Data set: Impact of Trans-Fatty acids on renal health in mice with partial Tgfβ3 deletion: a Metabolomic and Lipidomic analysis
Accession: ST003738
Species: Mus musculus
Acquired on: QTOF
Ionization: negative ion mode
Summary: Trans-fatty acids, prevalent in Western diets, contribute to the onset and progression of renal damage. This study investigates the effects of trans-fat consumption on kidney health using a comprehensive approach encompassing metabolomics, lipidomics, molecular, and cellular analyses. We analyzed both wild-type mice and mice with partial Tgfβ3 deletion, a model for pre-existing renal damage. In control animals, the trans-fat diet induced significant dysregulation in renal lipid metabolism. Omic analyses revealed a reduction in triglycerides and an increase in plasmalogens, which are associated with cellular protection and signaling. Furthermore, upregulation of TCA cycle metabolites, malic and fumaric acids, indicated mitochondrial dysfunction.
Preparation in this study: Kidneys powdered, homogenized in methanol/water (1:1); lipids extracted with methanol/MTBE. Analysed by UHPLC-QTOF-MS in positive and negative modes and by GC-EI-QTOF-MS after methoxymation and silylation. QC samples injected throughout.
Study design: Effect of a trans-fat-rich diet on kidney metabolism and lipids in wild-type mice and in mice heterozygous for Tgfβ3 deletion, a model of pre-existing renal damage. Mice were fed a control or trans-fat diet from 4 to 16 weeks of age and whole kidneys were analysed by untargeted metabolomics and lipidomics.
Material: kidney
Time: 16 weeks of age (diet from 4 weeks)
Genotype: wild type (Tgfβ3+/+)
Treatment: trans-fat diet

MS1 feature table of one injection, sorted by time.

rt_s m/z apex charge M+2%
2014 602.971 1.1e3 - -
2015 405.827 3.2e3 - -
2015 296.990 3.2e3 - -
2015 240.855 3.2e3 - -
2015 142.993 3.1e3 - -
2015 704.979 3.1e3 - -
2015 455.824 3.0e3 - -
2015 457.820 2.9e3 - -
2015 505.818 2.6e3 - -
2015 305.834 2.5e3 - -
2015 507.817 2.4e3 - -
2015 528.971 2.4e3 - -
2015 555.817 2.4e3 - -
2015 187.862 2.2e3 - -
2015 95.952 2.2e3 - -
2015 122.895 2.2e3 - -
2015 554.988 2.2e3 - -
2015 307.830 2.1e3 - -
2015 605.814 2.1e3 - -
2015 557.814 2.0e3 - -
2015 1090.937 1.8e3 - -
2015 954.961 1.8e3 - -
2015 312.985 1.6e3 - -
2015 540.974 1.6e3 - -
2015 705.809 1.6e3 - -
2015 474.972 1.6e3 - -
2015 655.811 1.4e3 - -
2015 401.877 1.4e3 - -
2015 702.965 1.3e3 - -
2015 1019.956 1.2e3 - -
2015 189.860 1.2e3 - -
2015 219.846 1.2e3 - -
2015 283.855 1.1e3 - -
2015 820.951 1.1e3 - -
2015 193.858 1.1e3 - -
2016 268.983 3.2e3 - -
2016 854.968 2.7e3 - -
2016 500.976 2.6e3 - -
2016 293.901 2.6e3 - -
2016 218.890 2.4e3 - -
2016 397.227 2.3e3 - -
2016 94.981 2.2e3 - -
2016 367.919 2.2e3 - -
2016 247.878 2.1e3 - -
2016 366.920 1.8e3 - -
2016 203.955 1.6e3 - -
2016 450.978 1.5e3 - -
2016 219.885 1.3e3 - -
2016 93.035 1.3e3 - -
2016 209.834 1.3e3 - -
2016 437.945 1.2e3 - -
2016 234.975 1.1e3 - -
2016 441.941 1.0e3 - -
2017 166.866 2.7e3 - -
2017 265.000 1.9e3 - -
2017 939.935 1.6e3 - -
2017 441.253 1.3e3 - -
2017 368.978 1.2e3 - -
2017 184.878 1.0e3 - -
2017 439.942 9.9e2 - -
2018 183.923 2.6e3 - -
2018 904.965 2.4e3 - -
2018 318.980 2.1e3 - -
2018 198.892 1.5e3 - -
2018 236.097 1.5e3 - -
2018 226.922 1.3e3 - -
2018 345.958 1.1e3 - -
2019 182.916 1.9e3 - -
2019 227.913 1.6e3 - -
2019 377.949 1.2e3 - -
2019 393.172 1.0e3 - -
2019 448.975 9.8e2 - -
2019 313.168 9.4e2 - -
2019 321.212 9.1e2 - -
2020 337.206 2.3e3 - -
2020 136.863 1.7e3 - -
2020 225.024 1.1e3 - -
2020 243.890 1.1e3 - -
2020 371.958 9.7e2 - -
2020 178.956 9.3e2 - -
2020 421.841 9.2e2 - -
2020 207.920 9.1e2 - -
2020 115.991 8.6e2 - -
2020 402.976 8.4e2 - -
2021 180.899 2.3e3 - -
2021 269.131 2.3e3 - -
2021 451.969 1.5e3 - -
2021 150.963 1.2e3 - -
2021 99.945 1.2e3 - -
2021 131.951 9.2e2 - -
2022 176.950 1.7e3 - -
2022 670.959 1.6e3 - -
2022 218.885 1.5e3 - -
2022 620.964 1.2e3 - -
2022 96.939 1.1e3 - -
2022 158.940 1.0e3 - -
2022 570.966 1.0e3 - -
2022 520.970 9.1e2 - -
2023 129.880 2.0e3 - -
2023 720.955 1.6e3 - -
2023 770.954 1.4e3 - -
2023 263.866 1.2e3 - -
2023 239.907 1.1e3 - -
2023 439.969 1.1e3 - -
2023 284.987 1.0e3 - -
2023 129.936 9.4e2 - -
2023 439.911 8.5e2 - -
2024 123.004 2.7e3 - -
2024 181.977 1.0e3 - -
2024 226.967 8.9e2 - -
2024 266.968 8.7e2 - -
2024 238.979 8.6e2 - -
2025 288.910 9.7e2 - -
2026 173.871 2.9e3 - -
2026 258.985 1.5e3 - -
2026 708.954 1.0e3 - -
2026 86.977 9.2e2 - -
2026 164.998 9.1e2 - -
2026 566.954 8.6e2 - -
2027 221.966 1.8e3 - -
2027 253.920 1.5e3 - -
2027 100.953 1.2e3 - -
2027 196.970 1.1e3 - -
2027 75.004 9.8e2 - -
2027 132.941 9.7e2 - -
2027 163.986 9.7e2 - -
2027 268.950 9.1e2 - -
2028 154.991 2.5e3 - -
2028 195.026 9.6e2 - -
2029 281.975 2.3e3 - -
2029 221.025 1.8e3 - -
2029 193.030 1.7e3 - -
2029 482.816 1.3e3 - -
2029 332.175 1.2e3 - -
2029 147.940 9.1e2 - -
2029 810.530 8.8e2 - -
2030 117.933 1.2e3 - -
2030 120.939 8.6e2 - -
2031 152.896 2.0e3 - -
2031 239.017 1.3e3 - -
2031 202.929 9.6e2 - -
2031 208.915 9.4e2 - -
2031 288.975 9.1e2 - -
2031 410.957 8.7e2 - -
2032 338.875 3.0e3 - -
2032 218.869 2.9e3 - -
2032 183.008 2.3e3 - -
2032 225.001 1.9e3 - -
2032 237.977 1.2e3 - -
2032 86.954 1.2e3 - -
2032 327.970 1.2e3 - -
2033 336.870 1.3e3 - -
2033 207.991 1.2e3 - -
2033 224.908 8.8e2 - -
2035 105.014 2.7e3 - -
2035 152.995 1.8e3 - -
2036 204.981 2.2e3 - -
2036 174.878 2.2e3 - -
2036 130.888 1.9e3 - -
2036 239.905 1.6e3 - -
2036 262.912 1.4e3 - -
2036 162.951 9.8e2 - -
2036 264.902 9.8e2 - -
2036 455.801 8.5e2 - -
2037 118.942 1.3e3 - -
2037 209.005 1.2e3 - -
2038 262.859 2.5e3 - -
2038 119.010 2.2e3 - -
2038 177.035 9.0e2 - -
2039 281.969 3.0e3 - -
2039 310.965 2.3e3 - -
2039 151.890 1.5e3 - -
2039 297.903 1.2e3 - -
2039 137.987 1.1e3 - -
2040 102.933 1.1e3 - -
2040 150.914 9.4e2 - -
2040 266.968 9.2e2 - -
2040 398.034 8.4e2 - -
2041 227.999 1.7e3 - -
2041 258.934 1.2e3 - -
2042 146.955 2.6e3 - -
2042 253.921 1.8e3 - -
2042 132.990 8.6e2 - -
2043 839.942 1.8e3 - -
2043 278.854 1.1e3 - -
2043 274.960 8.4e2 - -
2044 310.985 1.5e3 - -
2044 57.951 1.2e3 - -
2045 237.020 1.9e3 - -
2045 311.963 1.5e3 - -
2046 144.943 1.1e3 - -
2047 248.964 9.9e2 - -
2047 323.907 8.7e2 - -
2048 221.969 1.5e3 - -
2049 126.936 1.0e3 - -
2049 356.988 9.6e2 - -
2049 294.182 9.3e2 - -
2051 467.917 9.9e2 - -
2051 266.970 9.9e2 - -
2058 145.946 1.8e3 - -
